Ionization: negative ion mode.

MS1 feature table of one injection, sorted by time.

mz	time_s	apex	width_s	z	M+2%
192.882	581	1.1e1	16	-	-
695.530	581	8.1e0	8	-	-
593.625	581	7.2e0	11	-	-
272.854	581	7.1e0	11	-	-
322.744	582	2.3e1	19	-	-
368.965	582	2.2e1	9	-	-
360.718	582	2.0e1	10	-	-
296.783	582	1.5e1	6	-	-
180.934	582	1.3e1	7	-	-
542.712	582	1.3e1	31	-	-
112.981	582	1.0e1	8	-	-
531.691	583	2.0e1	11	-	-
243.849	583	1.7e1	11	-	-
403.705	583	1.0e1	9	-	-
450.667	583	1.0e1	12	-	-
208.862	583	7.1e0	7	-	-
270.858	584	3.3e1	10	-	-
163.884	584	1.7e1	39	-	-
319.750	584	1.6e1	9	-	-
447.676	584	1.4e1	12	-	-
525.689	584	1.3e1	17	-	-
136.886	584	1.3e1	22	-	-
439.650	584	7.1e0	7	-	-
496.711	585	1.8e1	8	-	-
239.862	585	1.7e1	17	-	-
822.476	585	9.1e0	10	-	-
824.468	585	6.1e0	9	-	-
202.889	586	3.5e1	12	-	-
340.849	586	3.2e1	21	-	-
246.929	586	1.2e1	15	-	-
296.855	586	1.0e1	11	-	-
611.601	586	7.1e0	9	-	-
174.857	587	2.5e1	21	-	-
214.823	587	1.3e1	18	-	-
294.789	587	1.0e1	12	-	-
458.767	587	7.1e0	9	-	-
300.858	588	9.2e0	6	-	-
173.874	588	9.0e0	6	-	-
129.930	588	8.1e0	8	-	-
377.690	588	8.1e0	7	-	-
220.822	589	2.7e1	30	-	-
137.003	589	2.3e1	57	-	-
102.961	589	1.5e1	4	-	-
303.777	590	2.9e1	20	-	-
262.810	590	2.2e1	8	-	-
204.878	590	1.4e1	11	-	-
365.713	590	1.3e1	8	-	-
310.773	591	1.9e1	10	-	-
390.778	591	1.4e1	9	-	-
348.829	591	1.2e1	9	-	-
566.708	591	9.1e0	11	-	-
747.483	591	7.1e0	5	-	-
270.856	592	3.1e1	17	1	-
250.932	592	1.9e1	4	-	-
238.855	592	1.9e1	9	-	-
126.900	592	1.0e1	11	-	-
649.622	592	9.8e0	8	-	-
201.882	593	1.3e1	6	-	-
342.848	594	2.4e1	17	-	-
316.855	595	1.6e1	23	-	-
274.804	595	9.3e0	9	-	-
202.885	596	3.9e1	47	-	-
240.856	596	2.8e1	23	-	-
143.894	596	2.6e1	31	-	-
529.694	596	1.8e1	12	-	-
496.720	596	1.7e1	13	-	-
187.884	596	1.7e1	10	-	-
102.964	596	1.4e1	8	-	-
198.886	596	7.1e0	7	-	-
270.853	597	3.6e1	10	-	-
142.890	597	2.3e1	35	-	-
390.790	597	1.4e1	5	-	-
189.883	597	1.4e1	14	-	-
192.881	597	1.3e1	4	-	-
186.883	597	1.3e1	31	-	-
562.617	597	1.2e1	7	-	-
494.697	598	1.8e1	8	-	-
184.890	598	1.5e1	6	-	-
182.929	598	5.5e0	9	-	-
307.771	599	3.0e1	16	-	-
118.918	599	1.1e1	8	-	-
550.616	599	1.0e1	8	-	-
128.925	599	7.1e0	13	-	-
148.896	600	2.0e1	32	-	-
488.760	600	1.3e1	7	-	-
442.669	600	1.3e1	9	-	-
653.594	600	1.1e1	10	-	-
531.687	601	2.4e1	8	-	-
319.742	601	1.5e1	7	-	-
100.931	602	3.2e1	41	-	-
344.845	602	2.8e1	8	-	-
176.852	602	2.4e1	15	-	-
248.928	602	1.2e1	14	-	-
494.720	603	1.7e1	12	-	-
246.922	603	1.1e1	10	-	-
123.965	603	1.0e1	9	-	-
528.668	603	8.1e0	7	-	-
102.928	604	1.8e1	11	-	-
444.690	604	1.5e1	8	-	-
348.820	604	8.1e0	7	-	-
302.780	605	3.3e1	7	-	-
296.790	605	2.0e1	18	-	-
429.790	606	3.2e1	19	-	-
430.786	606	1.8e1	8	-	-
180.931	606	1.2e1	10	-	-
206.867	606	1.1e1	11	-	-
429.782	607	3.1e1	21	-	-
174.857	607	2.3e1	10	-	-
320.752	607	2.2e1	7	-	-
158.932	607	1.4e1	9	-	-
204.880	607	1.3e1	13	-	-
187.878	608	1.6e1	8	-	-
359.710	608	1.6e1	7	-	-
440.679	608	1.6e1	7	-	-
242.811	608	1.2e1	7	-	-
182.935	608	1.1e1	14	-	-
160.929	608	1.1e1	9	-	-
118.924	609	1.5e1	19	-	-
219.814	609	1.1e1	7	-	-
237.868	609	1.0e1	9	-	-
304.771	610	3.3e1	9	-	-
238.859	610	1.6e1	10	-	-
242.850	611	2.1e1	4	-	-
256.825	611	1.8e1	8	-	-
136.885	611	9.1e0	5	-	-
174.889	612	1.8e1	6	-	-
148.902	612	1.5e1	9	-	-
312.754	612	1.3e1	11	-	-
112.981	612	6.1e0	20	-	-
214.822	613	1.2e1	12	-	-
300.794	614	1.7e1	12	-	-
536.690	614	9.8e0	6	-	-
158.935	614	6.8e0	9	-	-
148.894	615	2.2e1	24	-	-
301.777	615	1.9e1	10	-	-
533.691	615	1.8e1	11	-	-
184.885	615	1.6e1	19	-	-
201.883	615	1.3e1	14	-	-
246.849	616	2.6e1	18	-	-
101.963	616	2.0e1	20	-	-
216.825	616	1.9e1	15	-	-
222.818	616	1.6e1	10	-	-
186.882	616	1.2e1	14	-	-
270.856	617	3.3e1	52	-	-
244.851	617	2.7e1	7	-	-
206.871	617	1.4e1	9	-	-
104.927	617	1.0e1	11	-	-
174.859	618	2.6e1	14	-	-
166.886	618	1.9e1	11	-	-
317.758	618	1.5e1	9	-	-
250.932	618	9.2e0	13	-	-
307.776	619	2.7e1	16	-	-
457.783	619	1.5e1	10	-	-
237.855	619	1.2e1	8	-	-
321.741	619	9.1e0	7	-	-
102.932	620	3.1e1	14	-	-
140.895	620	2.8e1	104	-	-
187.884	620	1.4e1	15	-	-
252.853	620	1.1e1	8	-	-
176.893	620	1.0e1	7	-	-
134.887	620	7.1e0	7	-	-
342.846	621	2.2e1	12	-	-
218.821	621	2.1e1	7	-	-
261.820	621	1.9e1	6	-	-
180.843	621	1.2e1	8	-	-
385.781	621	1.1e1	6	-	-
118.919	621	1.0e1	8	-	-
552.619	621	7.1e0	6	-	-
167.967	621	5.9e0	6	-	-
190.880	622	2.4e1	15	-	-
443.720	622	8.5e0	8	-	-
238.862	623	1.7e1	11	-	-
496.700	623	1.6e1	9	-	-
188.878	623	1.3e1	19	-	-
143.891	624	3.2e1	4	-	-
429.784	624	2.9e1	10	-	-
220.818	624	2.1e1	8	-	-
102.963	624	1.7e1	12	-	-
217.821	624	1.4e1	21	-	-
204.887	624	1.3e1	9	-	-
540.692	624	1.1e1	7	-	-
243.808	625	1.2e1	15	-	-
189.880	625	8.1e0	6	-	-
304.777	626	3.9e1	37	-	-
244.849	626	2.7e1	13	-	-
243.853	626	2.4e1	15	-	-
101.964	626	2.3e1	58	-	-
158.933	626	1.4e1	12	-	-
344.842	628	2.4e1	13	-	-
239.872	628	1.1e1	8	-	-
295.798	628	1.1e1	11	-	-
176.853	629	1.7e1	4	-	-
358.722	629	1.6e1	10	-	-
187.879	629	1.3e1	8	-	-
587.614	629	1.2e1	9	-	-
117.924	630	2.4e1	49	-	-
220.824	631	1.7e1	4	-	-
218.820	632	2.2e1	8	-	-
529.702	632	1.5e1	8	-	-
316.745	632	1.4e1	9	-	-
176.854	633	2.3e1	30	-	-
104.925	633	1.1e1	30	-	-
245.847	633	1.1e1	10	-	-
160.928	633	7.7e0	5	-	-
308.769	634	2.7e1	7	-	-
527.685	634	1.9e1	15	-	-
184.886	635	2.0e1	13	-	-
342.847	635	1.9e1	11	-	-
201.887	635	1.8e1	31	-	-
243.850	635	1.7e1	8	-	-
478.716	635	1.2e1	9	-	-
136.883	635	1.1e1	7	-	-
306.772	636	3.2e1	17	-	-
190.883	636	2.7e1	13	-	-
145.895	637	2.1e1	19	-	-
100.930	638	2.9e1	8	-	-
542.701	638	8.1e0	7	-	-
260.814	639	2.0e1	8	-	-
307.778	639	2.0e1	8	-	-
188.879	639	1.8e1	36	-	-
430.791	639	1.6e1	16	-	-
184.880	639	1.6e1	11	-	-
296.786	639	1.5e1	6	-	-
243.854	639	1.5e1	9	-	-
182.927	639	9.1e0	6	-	-
429.791	640	2.9e1	8	-	-
308.774	640	2.7e1	10	-	-
264.813	640	2.3e1	7	-	-
198.895	640	9.1e0	11	-	-
324.732	640	7.1e0	10	-	-
220.816	641	2.1e1	16	-	-
488.771	641	1.4e1	19	-	-
265.135	641	6.1e0	6	-	-
137.001	642	2.2e1	7	-	-
300.783	644	1.9e1	13	-	-
362.710	644	1.5e1	16	-	-
321.754	644	1.3e1	9	-	-
341.768	644	6.1e0	10	-	-
174.859	645	3.1e1	16	-	-
302.774	645	2.8e1	15	-	-
542.710	645	8.1e0	5	-	-
298.793	646	1.4e1	8	-	-
420.772	646	1.3e1	10	-	-
259.818	647	2.4e1	8	-	-
342.840	647	2.4e1	9	-	-
401.798	647	1.6e1	14	-	-
406.742	647	8.9e0	10	-	-
295.787	647	8.1e0	10	-	-
214.821	648	1.5e1	8	-	-
218.822	648	1.3e1	6	-	-
603.645	648	1.0e1	6	-	-
204.879	649	1.7e1	8	-	-
459.776	649	1.0e1	11	-	-
242.854	650	2.1e1	11	-	-
114.931	651	5.1e0	11	-	-
496.718	652	1.6e1	16	-	-
198.889	652	1.1e1	14	-	-
321.737	652	7.6e0	6	-	-
300.777	653	1.8e1	9	-	-
527.689	653	1.4e1	8	-	-
217.819	653	1.4e1	7	-	-
180.933	653	1.4e1	19	-	-
186.879	653	1.0e1	16	-	-
304.774	655	3.3e1	9	-	-
240.855	655	3.0e1	6	-	-
163.884	655	1.4e1	19	-	-
644.607	655	1.1e1	14	-	-
359.719	655	8.1e0	8	-	-
187.881	656	1.7e1	13	-	-
166.884	656	1.5e1	7	-	-
102.962	656	1.4e1	10	-	-
418.778	657	2.3e1	14	-	-
457.774	657	1.3e1	14	-	-
302.781	658	3.0e1	8	-	-
307.775	658	2.4e1	12	-	-
566.695	658	1.0e1	8	-	-
378.692	658	8.1e0	10	-	-
308.770	659	2.1e1	12	-	-
529.689	659	1.9e1	7	-	-
248.929	659	8.1e0	10	-	-
316.857	660	1.4e1	6	-	-
259.817	660	1.4e1	6	-	-
112.983	660	1.0e1	19	-	-
114.932	660	9.1e0	16	-	-
271.859	660	7.5e0	9	-	-
320.749	661	1.9e1	7	-	-
219.820	661	9.1e0	5	-	-
202.887	662	3.5e1	16	-	-
242.862	662	2.0e1	10	-	-
178.844	662	1.3e1	6	-	-
436.663	662	7.1e0	6	-	-
167.967	662	7.1e0	8	-	-
144.892	663	3.2e1	15	-	-
117.926	663	2.4e1	14	-	-
340.847	664	2.6e1	19	-	-
243.852	664	2.0e1	7	-	-
529.704	665	2.1e1	4	-	-
142.891	665	1.9e1	5	-	-
198.892	665	1.5e1	12	-	-
146.922	666	1.6e1	11	-	-
483.700	666	1.0e1	10	-	-
307.767	667	2.1e1	7	-	-
174.892	667	1.8e1	7	-	-
201.879	667	1.6e1	14	-	-
206.871	667	1.4e1	11	-	-
485.283	667	8.1e0	10	-	-
226.824	667	6.1e0	7	-	-
527.690	668	1.2e1	7	-	-
237.862	669	1.1e1	11	-	-
446.681	669	9.6e0	9	-	-
490.767	670	1.7e1	12	-	-
322.742	671	2.4e1	7	-	-
145.892	671	2.0e1	12	-	-
401.793	671	1.6e1	9	-	-
217.821	671	9.7e0	9	-	-
300.866	671	9.0e0	7	-	-
190.882	672	2.4e1	29	-	-
305.774	672	2.2e1	6	-	-
148.894	672	1.6e1	7	-	-
128.925	672	6.1e0	12	-	-
429.788	673	2.6e1	16	-	-
306.772	673	2.5e1	5	-	-
102.959	673	2.0e1	10	-	-
784.601	673	8.1e0	8	-	-
246.849	674	3.1e1	26	-	-
144.893	674	3.1e1	6	-	-
244.848	675	3.1e1	11	-	-
430.783	675	1.7e1	6	-	-
833.473	675	1.5e1	4	-	-
651.630	675	1.0e1	9	-	-
340.843	676	2.5e1	23	-	-
243.850	676	1.7e1	10	-	-
564.701	676	8.1e0	8	-	-
100.928	678	2.7e1	32	-	-
214.823	680	1.1e1	7	-	-
301.763	680	1.0e1	8	-	-
258.804	680	1.0e1	5	-	-
592.617	681	1.1e1	8	-	-
594.636	681	8.4e0	10	-	-
192.886	681	8.1e0	10	-	-
167.966	681	7.1e0	9	-	-
174.857	683	3.7e1	30	-	-
418.778	683	3.1e1	11	-	-
429.781	683	2.5e1	19	-	-
484.693	683	8.0e0	8	-	-
148.898	684	2.2e1	5	-	-
190.881	685	2.2e1	11	-	-
246.847	685	2.1e1	4	-	-
259.814	685	1.9e1	3	-	-
174.887	685	1.5e1	13	-	-
346.810	685	1.3e1	9	-	-
488.768	685	1.2e1	7	-	-
485.269	685	1.1e1	11	-	-
202.884	686	3.9e1	29	-	-
242.855	686	3.1e1	7	-	-
178.841	686	1.2e1	4	-	-
134.888	686	1.0e1	11	-	-
145.892	687	1.5e1	16	-	-
833.495	687	1.4e1	7	-	-
160.934	687	8.1e0	17	-	-
216.817	688	1.3e1	12	-	-
297.140	688	1.2e1	10	-	-
492.756	688	1.2e1	6	-	-
276.790	688	1.1e1	8	-	-
199.844	688	7.1e0	9	-	-
178.880	688	6.9e0	6	-	-
302.774	689	1.9e1	11	-	-
356.734	689	9.3e0	9	-	-
418.786	690	2.4e1	10	-	-
307.774	690	1.8e1	9	-	-
102.962	690	1.6e1	14	-	-
217.816	690	1.0e1	7	-	-
241.852	690	9.3e0	14	-	-
401.792	691	1.5e1	15	-	-
198.895	691	1.3e1	12	-	-
112.981	691	1.1e1	16	-	-
252.853	691	1.0e1	14	-	-
300.862	692	1.0e1	10	-	-
140.896	693	1.8e1	9	-	-
145.896	693	1.5e1	11	-	-
190.887	693	1.4e1	10	-	-
198.888	693	1.4e1	10	-	-
490.764	693	1.4e1	16	-	-
184.886	693	1.3e1	11	-	-
123.966	693	9.1e0	17	-	-
240.857	695	3.1e1	15	-	-
102.965	695	1.5e1	8	-	-
167.964	695	9.1e0	10	-	-
270.854	696	3.0e1	37	-	-
114.934	696	7.8e0	9	-	-
102.931	697	3.8e1	28	-	-
174.892	697	1.6e1	9	-	-
307.779	697	1.4e1	21	-	-
529.701	697	1.3e1	14	-	-
480.703	697	1.3e1	10	-	-
305.774	698	2.2e1	9	-	-
188.880	698	8.1e0	9	-	-
535.693	698	6.1e0	5	-	-
303.774	699	1.7e1	6	-	-
163.882	699	1.3e1	20	-	-
